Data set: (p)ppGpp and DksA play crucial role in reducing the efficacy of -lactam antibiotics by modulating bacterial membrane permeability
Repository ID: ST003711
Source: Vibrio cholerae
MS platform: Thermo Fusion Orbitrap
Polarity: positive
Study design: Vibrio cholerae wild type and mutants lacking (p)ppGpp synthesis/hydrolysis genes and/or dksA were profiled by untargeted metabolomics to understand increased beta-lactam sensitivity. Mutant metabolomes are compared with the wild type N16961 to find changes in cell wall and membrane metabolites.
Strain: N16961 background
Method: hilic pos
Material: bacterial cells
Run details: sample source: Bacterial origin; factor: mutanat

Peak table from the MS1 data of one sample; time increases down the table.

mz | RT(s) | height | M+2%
815.717 | 226 | 2.0e4 | -
227.175 | 226 | 1.9e4 | -
780.810 | 226 | 1.7e4 | -
821.708 | 226 | 1.5e4 | -
182.079 | 226 | 1.5e4 | -
681.484 | 226 | 1.4e4 | -
778.814 | 226 | 1.4e4 | -
792.790 | 226 | 1.3e4 | -
799.743 | 226 | 1.2e4 | -
802.777 | 226 | 1.2e4 | -
156.052 | 226 | 1.2e4 | -
164.092 | 226 | 1.0e4 | -
390.239 | 226 | 6.6e3 | -
362.974 | 226 | 6.0e3 | -
258.170 | 227 | 6.7e4 | -
153.054 | 227 | 4.2e4 | -
183.063 | 227 | 3.5e4 | -
168.052 | 227 | 2.7e4 | -
819.711 | 227 | 2.3e4 | -
210.110 | 227 | 2.0e4 | -
210.062 | 227 | 1.6e4 | -
782.808 | 227 | 1.3e4 | -
181.047 | 227 | 8.5e3 | -
805.734 | 227 | 8.1e3 | -
298.115 | 227 | 7.9e3 | -
197.115 | 227 | 7.7e3 | -
167.068 | 227 | 6.9e3 | -
134.063 | 227 | 5.3e3 | -
309.227 | 229 | 1.1e4 | -
219.003 | 229 | 9.5e3 | -
236.157 | 229 | 8.5e3 | -
399.831 | 229 | 7.2e3 | -
488.927 | 229 | 7.1e3 | -
635.605 | 229 | 5.6e3 | -
375.834 | 229 | 5.0e3 | -
559.676 | 229 | 4.4e3 | -
227.968 | 231 | 4.8e4 | -
341.062 | 231 | 4.7e4 | -
250.201 | 231 | 4.5e4 | -
155.068 | 231 | 1.8e4 | -
211.995 | 231 | 1.7e4 | -
248.018 | 231 | 1.3e4 | -
415.805 | 231 | 1.1e4 | -
229.967 | 231 | 9.3e3 | -
547.696 | 231 | 8.9e3 | -
413.217 | 231 | 8.7e3 | -
487.740 | 231 | 6.2e3 | -
471.766 | 231 | 5.8e3 | -
263.945 | 231 | 4.4e3 | -
484.254 | 233 | 4.8e4 | -
413.808 | 233 | 2.3e4 | -
325.088 | 233 | 1.6e4 | -
397.834 | 233 | 1.5e4 | -
162.076 | 233 | 1.3e4 | -
395.836 | 233 | 1.3e4 | -
154.084 | 233 | 1.1e4 | -
545.699 | 233 | 1.0e4 | -
184.047 | 233 | 9.6e3 | -
561.673 | 233 | 9.0e3 | -
563.670 | 233 | 8.1e3 | -
339.875 | 233 | 6.6e3 | -
398.143 | 233 | 6.6e3 | -
890.413 | 233 | 6.4e3 | -
100.076 | 233 | 6.1e3 | -
257.943 | 233 | 5.8e3 | -
247.971 | 233 | 5.2e3 | -
549.694 | 233 | 4.9e3 | -
144.138 | 233 | 4.3e3 | -
358.234 | 234 | 1.9e4 | -
411.810 | 234 | 1.8e4 | -
281.259 | 234 | 1.5e4 | -
446.261 | 234 | 9.8e3 | -
337.878 | 234 | 8.2e3 | -
695.561 | 234 | 5.6e3 | -
489.738 | 234 | 5.4e3 | -
394.347 | 234 | 4.5e3 | -
169.037 | 234 | 4.4e3 | -
94.065 | 236 | 2.2e4 | -
191.010 | 236 | 1.9e4 | -
396.190 | 236 | 9.0e3 | -
287.111 | 236 | 8.0e3 | -
389.095 | 236 | 5.4e3 | -
140.057 | 236 | 5.2e3 | -
139.070 | 236 | 4.4e3 | -
243.183 | 238 | 1.4e4 | -
306.060 | 238 | 1.1e4 | -
215.125 | 238 | 7.6e3 | -
293.175 | 238 | 6.1e3 | -
871.481 | 238 | 5.5e3 | -
479.627 | 238 | 4.4e3 | -
945.287 | 238 | 4.4e3 | -
485.333 | 240 | 4.6e4 | -
350.327 | 240 | 1.9e4 | -
523.289 | 240 | 1.9e4 | -
136.022 | 240 | 1.3e4 | -
354.285 | 240 | 1.2e4 | -
334.303 | 240 | 1.2e4 | -
507.315 | 240 | 9.8e3 | -
448.254 | 240 | 8.7e3 | -
257.247 | 240 | 5.4e3 | -
196.952 | 240 | 5.1e3 | -
764.349 | 240 | 4.9e3 | -
482.405 | 240 | 4.6e3 | -
227.043 | 242 | 2.4e4 | -
189.087 | 242 | 1.2e4 | -
885.458 | 242 | 1.2e4 | -
211.069 | 242 | 9.1e3 | -
511.575 | 242 | 8.4e3 | -
337.314 | 242 | 7.7e3 | -
116.017 | 242 | 6.2e3 | -
543.387 | 242 | 5.5e3 | -
849.590 | 242 | 5.1e3 | -
322.295 | 243 | 3.4e4 | -
840.641 | 243 | 1.6e4 | -
485.258 | 243 | 1.5e4 | -
361.712 | 243 | 1.4e4 | -
248.781 | 243 | 1.2e4 | -
908.384 | 243 | 1.1e4 | -
423.666 | 243 | 7.8e3 | -
611.185 | 243 | 6.4e3 | -
931.311 | 243 | 5.2e3 | -
873.478 | 243 | 4.4e3 | -
139.915 | 245 | 2.2e4 | -
536.166 | 245 | 1.8e4 | -
363.710 | 245 | 1.8e4 | -
663.454 | 245 | 1.7e4 | -
347.736 | 245 | 1.1e4 | -
174.128 | 245 | 1.1e4 | -
206.067 | 245 | 1.1e4 | -
421.668 | 245 | 1.1e4 | -
906.387 | 245 | 9.7e3 | -
889.452 | 245 | 8.6e3 | -
368.242 | 245 | 8.2e3 | -
848.554 | 245 | 7.3e3 | -
818.675 | 245 | 6.8e3 | -
118.123 | 245 | 5.3e3 | -
310.310 | 245 | 4.5e3 | -
308.243 | 247 | 3.1e4 | -
186.828 | 247 | 2.6e4 | -
83.061 | 247 | 1.4e4 | -
843.599 | 247 | 1.4e4 | -
121.040 | 247 | 1.4e4 | -
252.189 | 247 | 1.3e4 | -
862.531 | 247 | 1.0e4 | -
892.410 | 247 | 8.2e3 | -
868.522 | 247 | 8.2e3 | -
894.407 | 247 | 6.5e3 | -
124.087 | 247 | 6.5e3 | -
839.604 | 247 | 6.3e3 | -
870.520 | 247 | 6.1e3 | -
390.239 | 247 | 5.5e3 | -
891.449 | 247 | 5.4e3 | -
306.300 | 247 | 5.4e3 | -
221.138 | 247 | 5.3e3 | -
886.494 | 247 | 4.7e3 | -
248.186 | 247 | 4.4e3 | -
123.079 | 249 | 3.1e4 | -
246.784 | 249 | 2.5e4 | -
188.825 | 249 | 1.7e4 | -
137.133 | 249 | 9.0e3 | -
365.707 | 249 | 8.4e3 | -
929.314 | 249 | 7.6e3 | -
513.572 | 249 | 7.5e3 | -
905.426 | 249 | 6.7e3 | -
220.902 | 249 | 6.2e3 | -
328.899 | 249 | 6.0e3 | -
133.086 | 249 | 5.9e3 | -
925.319 | 249 | 5.4e3 | -
827.625 | 249 | 5.3e3 | -
912.378 | 249 | 5.2e3 | -
322.180 | 249 | 4.6e3 | -
207.159 | 249 | 4.5e3 | -
444.405 | 249 | 4.3e3 | -
336.691 | 250 | 5.0e4 | -
259.165 | 250 | 3.6e4 | -
244.093 | 250 | 3.3e4 | -
297.121 | 250 | 2.7e4 | -
264.755 | 250 | 2.3e4 | -
116.891 | 250 | 1.5e4 | -
213.847 | 250 | 1.5e4 | -
414.618 | 250 | 1.3e4 | -
228.232 | 250 | 1.3e4 | -
437.642 | 250 | 1.1e4 | -
317.218 | 250 | 1.0e4 | -
878.505 | 250 | 9.8e3 | -
271.806 | 250 | 9.8e3 | -
430.244 | 250 | 9.1e3 | -
904.390 | 250 | 8.3e3 | -
435.645 | 250 | 7.6e3 | -
281.147 | 250 | 7.5e3 | -
224.793 | 250 | 6.9e3 | -
685.204 | 250 | 6.7e3 | -
910.381 | 250 | 6.2e3 | -
300.202 | 250 | 5.9e3 | -
846.557 | 250 | 5.2e3 | -
190.823 | 250 | 4.8e3 | -
90.055 | 250 | 4.7e3 | -
114.894 | 252 | 4.1e4 | -
680.480 | 252 | 3.1e4 | -
234.178 | 252 | 2.8e4 | -
